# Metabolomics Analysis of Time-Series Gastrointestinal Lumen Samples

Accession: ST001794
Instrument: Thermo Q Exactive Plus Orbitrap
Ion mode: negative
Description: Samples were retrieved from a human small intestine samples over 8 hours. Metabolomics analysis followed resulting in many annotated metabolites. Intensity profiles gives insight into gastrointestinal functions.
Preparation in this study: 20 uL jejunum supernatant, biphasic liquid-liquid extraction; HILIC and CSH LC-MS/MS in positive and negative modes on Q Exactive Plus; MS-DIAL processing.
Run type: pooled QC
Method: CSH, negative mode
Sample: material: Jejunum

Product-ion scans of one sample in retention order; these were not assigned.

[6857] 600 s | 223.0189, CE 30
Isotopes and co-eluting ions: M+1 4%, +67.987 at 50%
99.0048 4
141.0154 100
141.0523 3

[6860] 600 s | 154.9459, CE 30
72.9916 18
73.0277 2
79.8932 1
90.0099 1
125.9308 1
154.9459 100

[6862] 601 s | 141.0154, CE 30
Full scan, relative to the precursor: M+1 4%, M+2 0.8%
88.9797 93
124.1331 100

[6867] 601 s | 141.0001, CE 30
78.0584 46
99.0048 100
105.6793 46
112.2877 49

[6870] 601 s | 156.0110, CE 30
78.9720 2
79.9798 2
92.0490 50
156.0110 100

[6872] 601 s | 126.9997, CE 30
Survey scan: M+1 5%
72.9799 84
77.2518 100
83.5980 95
92.9328 86

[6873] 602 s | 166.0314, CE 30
77.0442 87
140.9086 100

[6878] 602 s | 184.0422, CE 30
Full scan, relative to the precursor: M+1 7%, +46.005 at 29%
76.9687 6
76.9728 1
94.9790 3
166.0314 9
182.0266 1
184.0422 100

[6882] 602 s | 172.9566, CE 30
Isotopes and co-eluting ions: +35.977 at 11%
154.9459 100
172.9565 20

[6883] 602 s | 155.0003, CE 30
72.9916 100
73.0277 9
94.9795 6
113.0596 5

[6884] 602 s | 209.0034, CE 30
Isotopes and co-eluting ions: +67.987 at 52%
76.9686 4
84.9889 4
126.9997 100
127.0362 3
141.0156 19
166.9831 5
191.0558 5
198.0070 10
204.8565 2

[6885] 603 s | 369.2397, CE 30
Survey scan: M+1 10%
181.0766 86
202.9608 100
217.0493 73
226.0116 85

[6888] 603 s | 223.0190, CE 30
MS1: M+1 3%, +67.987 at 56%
99.0048 3
141.0154 100
141.0503 4

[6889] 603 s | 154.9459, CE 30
72.9916 17
132.7764 1
135.5062 1
154.9459 100

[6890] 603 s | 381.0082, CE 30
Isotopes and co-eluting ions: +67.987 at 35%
174.9919 11
217.0019 100
217.0401 6

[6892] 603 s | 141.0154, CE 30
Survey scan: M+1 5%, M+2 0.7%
71.9359 87
73.0380 88
75.0685 85
76.0574 80
96.9299 72
102.0384 92
105.0946 98
125.9976 90
126.9147 100
132.0392 81

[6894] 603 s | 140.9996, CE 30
83.1436 75
99.0048 100
115.9199 96

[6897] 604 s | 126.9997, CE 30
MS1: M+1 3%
74.9138 92
112.4964 96
120.5977 100

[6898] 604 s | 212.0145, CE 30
92.0490 31
136.0421 28
141.0000 39
146.0959 51
148.1117 100
156.0110 25

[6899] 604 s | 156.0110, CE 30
78.9718 2
79.9795 4
92.0490 47
156.0110 100

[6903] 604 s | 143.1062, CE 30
137.9502 17
143.1065 100

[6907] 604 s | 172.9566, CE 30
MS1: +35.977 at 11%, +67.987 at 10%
76.9684 2
154.9459 100
172.9566 19

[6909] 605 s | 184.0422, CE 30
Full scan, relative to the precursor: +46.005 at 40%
76.9685 4
94.9789 4
97.9015 1
164.0163 1
166.0317 11
182.0262 2
184.0422 100

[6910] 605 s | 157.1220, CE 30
75.0072 31
89.0228 10
93.0524 3
98.9377 24
113.0958 4
113.9247 92
113.9632 2
114.9324 3
157.1219 100

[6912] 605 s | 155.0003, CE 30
72.9916 100
73.0278 14
85.0741 6

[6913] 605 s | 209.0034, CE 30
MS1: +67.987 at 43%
76.9687 4
84.9893 3
99.0054 3
103.0960 3
126.9998 100
127.0362 3
141.0154 22
166.9823 6
191.0552 4
199.9012 9

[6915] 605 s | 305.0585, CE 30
99.0047 2
141.0154 100
141.0501 4

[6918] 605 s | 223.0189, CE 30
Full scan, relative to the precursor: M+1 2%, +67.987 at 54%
99.0049 5
141.0154 100
141.0512 4

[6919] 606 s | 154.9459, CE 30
72.9916 18
73.0279 2
78.9463 1
95.0557 1
154.9459 100

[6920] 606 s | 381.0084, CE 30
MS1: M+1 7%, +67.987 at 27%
174.9911 16
203.0123 2
217.0022 100
217.0395 9
233.1957 2
334.8486 2

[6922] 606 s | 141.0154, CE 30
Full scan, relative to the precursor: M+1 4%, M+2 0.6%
77.6885 98
80.3497 90
85.1181 99
88.0322 88
88.6457 100
125.6049 89

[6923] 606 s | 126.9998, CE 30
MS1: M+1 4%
74.7873 81
95.2934 86
97.2756 100

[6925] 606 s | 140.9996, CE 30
72.2593 75
75.2235 70
77.7712 70
99.0048 100
104.6751 70
125.1298 72
130.4630 70
135.6412 72

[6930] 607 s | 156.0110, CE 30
78.9718 2
79.9795 2
92.0490 47
156.0110 100

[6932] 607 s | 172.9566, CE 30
76.9684 2
154.9459 100
172.9566 21

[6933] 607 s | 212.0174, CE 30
92.0491 31
134.0267 5
136.0423 23
141.0000 33
146.0959 49
148.1117 100
156.0109 20

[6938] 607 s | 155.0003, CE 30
72.9916 100
73.0279 11
133.0158 8

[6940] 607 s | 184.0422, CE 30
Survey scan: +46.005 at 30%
76.9685 7
94.9791 4
166.0319 10
182.0268 3
184.0422 100

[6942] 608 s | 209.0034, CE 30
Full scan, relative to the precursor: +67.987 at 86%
76.9684 4
84.9890 4
114.0290 2
126.9998 100
127.0356 5
141.0156 19
166.9819 4
172.9565 2
191.0550 3
197.1935 14

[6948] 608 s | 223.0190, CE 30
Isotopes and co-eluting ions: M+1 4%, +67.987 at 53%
99.0047 6
141.0154 100
141.0501 5

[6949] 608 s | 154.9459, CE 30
72.9915 18
73.0279 4
75.0422 1
107.0415 1
154.9458 100

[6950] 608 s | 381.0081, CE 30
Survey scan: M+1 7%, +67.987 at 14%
174.9914 13
202.9563 2
217.0020 100
217.0393 8

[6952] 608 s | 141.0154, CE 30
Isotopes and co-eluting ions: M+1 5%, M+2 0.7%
74.1479 88
77.4421 100

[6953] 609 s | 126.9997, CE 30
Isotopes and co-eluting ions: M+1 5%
112.3664 100

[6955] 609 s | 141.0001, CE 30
93.9481 92
98.9545 100
99.0050 100

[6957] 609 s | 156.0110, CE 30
78.9718 3
79.9795 4
92.0490 47
93.0334 1
156.0110 100

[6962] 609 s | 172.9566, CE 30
76.9684 2
154.9458 100
172.9565 19

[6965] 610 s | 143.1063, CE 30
80.8995 12
93.1668 11
102.8133 11
105.1551 11
119.3491 11
143.1065 100

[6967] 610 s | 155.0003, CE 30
72.9916 100
73.0279 14

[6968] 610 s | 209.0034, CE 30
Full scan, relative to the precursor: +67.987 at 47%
76.9689 4
84.9893 5
126.9997 100
127.0359 4
141.0155 19
166.9825 4
191.0555 4
202.2212 5

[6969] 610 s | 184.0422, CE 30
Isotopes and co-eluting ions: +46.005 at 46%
76.9683 5
94.9789 4
158.1201 1
166.0315 10
182.0266 2
184.0421 100

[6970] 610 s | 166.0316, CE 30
70.1812 81
72.1860 100
84.6837 78
108.1273 81
146.0281 84
153.7248 92

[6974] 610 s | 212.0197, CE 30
92.0490 33
134.0268 5
136.0421 26
141.0001 37
146.0959 49
148.1117 100
156.0112 21

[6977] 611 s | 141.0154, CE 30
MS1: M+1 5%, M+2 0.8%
133.1402 100

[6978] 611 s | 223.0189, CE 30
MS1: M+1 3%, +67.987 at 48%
99.0050 5
141.0154 100
141.0513 3

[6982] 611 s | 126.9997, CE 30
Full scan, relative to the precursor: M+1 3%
91.5032 100

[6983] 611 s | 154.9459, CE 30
72.9914 16
73.0277 2
80.9393 1
142.1350 1
154.9459 100

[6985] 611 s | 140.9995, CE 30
73.9313 97
99.1167 100

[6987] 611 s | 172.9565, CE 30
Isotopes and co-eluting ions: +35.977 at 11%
154.9459 100
172.9566 19

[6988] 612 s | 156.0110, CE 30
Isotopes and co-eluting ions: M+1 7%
78.9720 2
79.9794 2
92.0490 46
114.0909 1
156.0110 100

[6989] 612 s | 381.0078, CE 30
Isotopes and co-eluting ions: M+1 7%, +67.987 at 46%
174.9915 10
217.0019 100
217.0397 7

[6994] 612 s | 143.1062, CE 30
71.8871 15
131.9651 16
140.9048 16
143.1064 100

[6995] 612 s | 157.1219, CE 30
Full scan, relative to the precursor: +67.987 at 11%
75.0072 33
89.0228 8
93.0524 7
98.9375 28
113.0956 8
113.9247 93
157.1219 100

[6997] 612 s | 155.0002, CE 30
72.9916 100
73.0279 13
74.8951 6
84.9874 6
95.0485 7
154.9997 8

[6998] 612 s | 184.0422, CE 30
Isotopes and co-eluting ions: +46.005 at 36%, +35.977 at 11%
76.9686 5
94.9788 4
125.9522 1
166.0315 10
177.9800 1
182.0269 3
184.0422 100

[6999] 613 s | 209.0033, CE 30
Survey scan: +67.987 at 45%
74.9998 2
76.9685 6
84.9890 5
99.0051 4
126.9997 100
141.0152 24
166.9822 3
198.9090 12
207.1655 2

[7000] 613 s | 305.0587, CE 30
99.0047 3
141.0154 100
141.0519 4

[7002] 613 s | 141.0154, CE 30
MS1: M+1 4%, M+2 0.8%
72.5242 85
94.3826 100
123.6523 96

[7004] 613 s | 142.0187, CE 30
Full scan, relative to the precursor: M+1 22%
127.6335 100

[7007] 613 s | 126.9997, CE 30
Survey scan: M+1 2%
77.9642 88
77.9904 91
89.0214 95
89.0273 100
93.9802 89
97.0796 95
114.0761 89
119.8837 94
119.9517 84
120.9772 88

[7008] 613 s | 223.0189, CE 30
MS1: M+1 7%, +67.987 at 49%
99.0046 4
141.0154 100
141.0516 4

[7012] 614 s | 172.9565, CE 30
154.9458 100
172.9564 20

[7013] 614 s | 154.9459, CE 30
72.9915 18
73.0278 2
87.0068 1
154.9459 100

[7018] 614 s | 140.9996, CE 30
83.5981 86
98.9256 100
127.8542 100
139.0622 98

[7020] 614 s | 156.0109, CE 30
78.9716 1
79.9798 3
92.0489 44
156.0110 100

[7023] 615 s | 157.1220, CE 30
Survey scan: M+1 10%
75.0072 33
89.0228 10
93.0524 5
98.9376 25
113.0955 4
113.9247 93
157.1219 100

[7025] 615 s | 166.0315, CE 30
74.9542 85
148.0205 100

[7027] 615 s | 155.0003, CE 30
72.9915 100
73.0276 9
74.0972 6
87.0183 6

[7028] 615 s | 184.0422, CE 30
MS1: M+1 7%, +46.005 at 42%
76.9686 6
94.9789 4
102.9863 1
164.0158 1
166.0317 10
182.0268 1
184.0422 100

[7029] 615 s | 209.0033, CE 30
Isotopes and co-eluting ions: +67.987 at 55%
76.9685 3
97.9174 2
126.9997 100
141.0156 20
155.8076 3
166.9824 5
191.0557 4
197.8734 12

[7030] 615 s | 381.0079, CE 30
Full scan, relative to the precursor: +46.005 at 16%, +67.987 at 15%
174.9907 15
202.9574 3
217.0019 100
217.0394 8

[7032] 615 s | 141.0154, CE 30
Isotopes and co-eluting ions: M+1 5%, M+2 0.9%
84.1525 100
87.3069 92
95.0389 97

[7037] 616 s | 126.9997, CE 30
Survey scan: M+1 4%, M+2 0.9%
84.1248 73
84.4888 82
99.0934 78
116.8613 100

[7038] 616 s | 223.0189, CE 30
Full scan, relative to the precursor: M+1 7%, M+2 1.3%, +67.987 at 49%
99.0048 5
141.0154 100
141.0513 3

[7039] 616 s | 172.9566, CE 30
154.9458 100
172.9565 21

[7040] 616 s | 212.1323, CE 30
92.0490 33
134.0265 5
136.0424 25
141.0001 37
146.0959 51
148.1117 100
156.0110 24

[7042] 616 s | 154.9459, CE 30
72.9916 22
73.0280 2
138.1801 1
154.9459 100

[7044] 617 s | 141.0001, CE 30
79.7966 80
87.8914 80
88.3363 84
108.3993 76
111.8133 100
119.6406 78
129.8365 79

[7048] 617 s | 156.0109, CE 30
78.9720 4
79.9796 4
92.0490 51
156.0110 100

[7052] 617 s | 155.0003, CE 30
72.9915 100
73.0279 20
94.9788 5

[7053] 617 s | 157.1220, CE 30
75.0072 36
89.0226 4
93.0527 6
98.9377 23
113.0955 3
113.9247 90
157.1220 100

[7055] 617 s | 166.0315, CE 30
148.0210 98
166.0315 100

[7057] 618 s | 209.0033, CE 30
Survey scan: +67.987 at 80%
76.9689 3
84.9895 4
99.0047 3
126.9997 100
127.0364 3
127.9509 2
141.0154 21
166.9822 3
191.0544 4
202.2155 3

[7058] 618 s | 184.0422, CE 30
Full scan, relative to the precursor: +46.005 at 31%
76.9684 5
94.9789 3
164.0168 1
166.0316 12
182.0265 1
184.0422 100

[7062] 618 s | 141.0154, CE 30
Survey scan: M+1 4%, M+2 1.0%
77.5808 80
123.3996 100

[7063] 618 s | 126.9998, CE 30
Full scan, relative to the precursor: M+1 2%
77.7945 99
103.8863 100

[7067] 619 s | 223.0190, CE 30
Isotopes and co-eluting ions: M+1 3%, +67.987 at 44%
99.0048 5
141.0154 100
141.0504 4

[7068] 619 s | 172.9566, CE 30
76.9685 2
154.9459 100
172.9566 20

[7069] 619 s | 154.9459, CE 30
72.9915 19
73.0279 1
99.0037 1
107.0721 1
134.0625 1
154.9459 100

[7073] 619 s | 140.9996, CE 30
106.9918 100
